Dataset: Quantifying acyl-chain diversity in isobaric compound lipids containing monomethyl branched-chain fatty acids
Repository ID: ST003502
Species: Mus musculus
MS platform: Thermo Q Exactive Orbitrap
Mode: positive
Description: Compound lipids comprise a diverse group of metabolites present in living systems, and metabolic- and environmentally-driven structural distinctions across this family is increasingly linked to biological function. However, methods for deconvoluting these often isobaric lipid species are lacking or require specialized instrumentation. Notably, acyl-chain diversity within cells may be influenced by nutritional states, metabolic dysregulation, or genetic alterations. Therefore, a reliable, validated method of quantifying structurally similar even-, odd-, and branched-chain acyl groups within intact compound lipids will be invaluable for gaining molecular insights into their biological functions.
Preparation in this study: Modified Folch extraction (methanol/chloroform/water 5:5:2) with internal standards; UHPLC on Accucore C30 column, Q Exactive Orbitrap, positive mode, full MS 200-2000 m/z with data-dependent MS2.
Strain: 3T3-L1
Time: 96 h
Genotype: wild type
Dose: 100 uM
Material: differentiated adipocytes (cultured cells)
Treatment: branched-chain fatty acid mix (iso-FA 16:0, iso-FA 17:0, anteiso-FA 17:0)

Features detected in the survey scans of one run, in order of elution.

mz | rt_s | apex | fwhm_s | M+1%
488.358 | 240 | 3.4e5 | 39 | -
732.554 | 250 | 3.1e5 | 3 | 46
279.093 | 258 | 4.2e5 | 2 | 19
496.330 | 268 | 3.5e5 | 38 | -
516.306 | 271 | 3.9e5 | 34 | -
732.555 | 271 | 3.2e5 | 2 | 49
568.340 | 273 | 3.4e5 | 42 | 37
452.277 | 290 | 3.3e5 | 40 | -
545.343 | 291 | 3.0e5 | 43 | -
544.340 | 294 | 9.9e5 | 45 | -
331.340 | 300 | 3.5e5 | 52 | -
330.336 | 304 | 1.6e6 | 52 | -
520.340 | 306 | 6.6e5 | 43 | -
298.274 | 310 | 1.4e6 | 35 | -
343.332 | 310 | 1.3e6 | 36 | 24
280.263 | 310 | 1.3e6 | 37 | 19
320.256 | 310 | 3.8e5 | 37 | 19
502.293 | 312 | 3.4e5 | 44 | 27
508.340 | 333 | 1.7e6 | 43 | 29
530.288 | 338 | 4.2e5 | 50 | -
283.224 | 370 | 2.4e6 | 32 | 16
551.445 | 370 | 3.8e5 | 29 | -
345.194 | 372 | 1.7e6 | 35 | 18
413.266 | 372 | 9.0e5 | 46 | -
546.355 | 372 | 3.1e5 | 51 | 30
413.182 | 373 | 4.6e5 | 37 | 20
522.355 | 397 | 2.8e6 | 50 | 28
732.553 | 397 | 7.6e5 | 3 | 49
346.331 | 397 | 7.4e5 | 42 | -
760.584 | 397 | 4.5e5 | 3 | 46
758.569 | 397 | 3.2e5 | 3 | 42
496.340 | 435 | 2.0e6 | 48 | 26
272.258 | 452 | 7.7e5 | 35 | 17
637.305 | 466 | 1.1e6 | 70 | -
682.363 | 469 | 2.4e6 | 69 | 37
654.331 | 469 | 7.4e5 | 71 | 39
638.308 | 469 | 4.0e5 | 70 | -
738.425 | 469 | 3.6e5 | 70 | -
529.399 | 469 | 3.8e5 | 49 | 30
420.331 | 482 | 8.6e5 | 45 | 25
448.363 | 482 | 7.0e5 | 44 | -
724.410 | 507 | 3.7e5 | 71 | -
388.341 | 527 | 4.3e5 | 37 | 28
301.237 | 528 | 1.4e6 | 35 | 19
241.179 | 528 | 1.1e6 | 34 | 15
510.355 | 528 | 6.1e5 | 77 | -
353.208 | 528 | 4.3e5 | 35 | 24
374.326 | 529 | 8.5e5 | 37 | 24
346.294 | 530 | 1.3e6 | 36 | -
333.282 | 530 | 3.1e5 | 36 | 13
332.279 | 531 | 1.4e6 | 36 | -
359.371 | 554 | 1.3e6 | 49 | 13
438.297 | 559 | 5.4e5 | 40 | -
666.434 | 572 | 3.5e5 | 28 | 37
848.770 | 591 | 3.1e5 | 1 | 58
732.553 | 616 | 1.7e6 | 1 | 43
760.584 | 616 | 9.5e5 | 1 | 47
758.569 | 616 | 6.6e5 | 1 | 47
746.568 | 616 | 4.7e5 | 1 | 45
730.538 | 616 | 4.5e5 | 1 | 43
374.362 | 641 | 2.4e6 | 35 | -
375.366 | 642 | 5.7e5 | 35 | -
650.439 | 647 | 3.1e5 | 56 | -
848.769 | 668 | 3.1e5 | 1 | 57
354.336 | 673 | 4.5e5 | 33 | 24
524.371 | 684 | 2.9e6 | 33 | 30
732.553 | 702 | 3.5e5 | 2 | 42
382.440 | 702 | 6.8e5 | 29 | 28
848.769 | 702 | 4.5e5 | 1 | 56
820.738 | 702 | 4.2e5 | 1 | 57
822.753 | 702 | 3.9e5 | 1 | 54
850.784 | 702 | 3.5e5 | 1 | 46
848.769 | 714 | 6.3e5 | 1 | 59
820.738 | 714 | 6.2e5 | 1 | 54
822.753 | 714 | 5.6e5 | 1 | 55
850.784 | 714 | 5.0e5 | 1 | 51
846.754 | 714 | 3.3e5 | 1 | 62
876.800 | 714 | 3.0e5 | 1 | 59
482.324 | 719 | 6.7e5 | 32 | -
848.769 | 719 | 3.5e5 | 1 | 58
820.738 | 719 | 3.2e5 | 1 | 54
850.784 | 719 | 3.2e5 | 1 | 50
368.424 | 752 | 5.8e5 | 35 | -
406.252 | 754 | 4.0e5 | 37 | -
848.769 | 756 | 3.8e5 | 1 | 61
822.753 | 756 | 3.4e5 | 1 | 52
820.738 | 756 | 3.3e5 | 1 | 57
850.784 | 756 | 3.1e5 | 1 | 51
343.284 | 759 | 4.1e5 | 24 | -
848.769 | 765 | 3.1e5 | 1 | 50
850.784 | 779 | 4.1e5 | 1 | 49
848.769 | 779 | 4.0e5 | 1 | 60
820.738 | 779 | 3.9e5 | 1 | 49
822.753 | 779 | 3.7e5 | 1 | 57
848.769 | 786 | 7.2e5 | 2 | 54
822.753 | 786 | 6.6e5 | 2 | 52
820.738 | 786 | 6.6e5 | 2 | 53
850.784 | 786 | 5.5e5 | 3 | 61
876.800 | 786 | 3.6e5 | 3 | 54
818.722 | 786 | 3.2e5 | 2 | 53
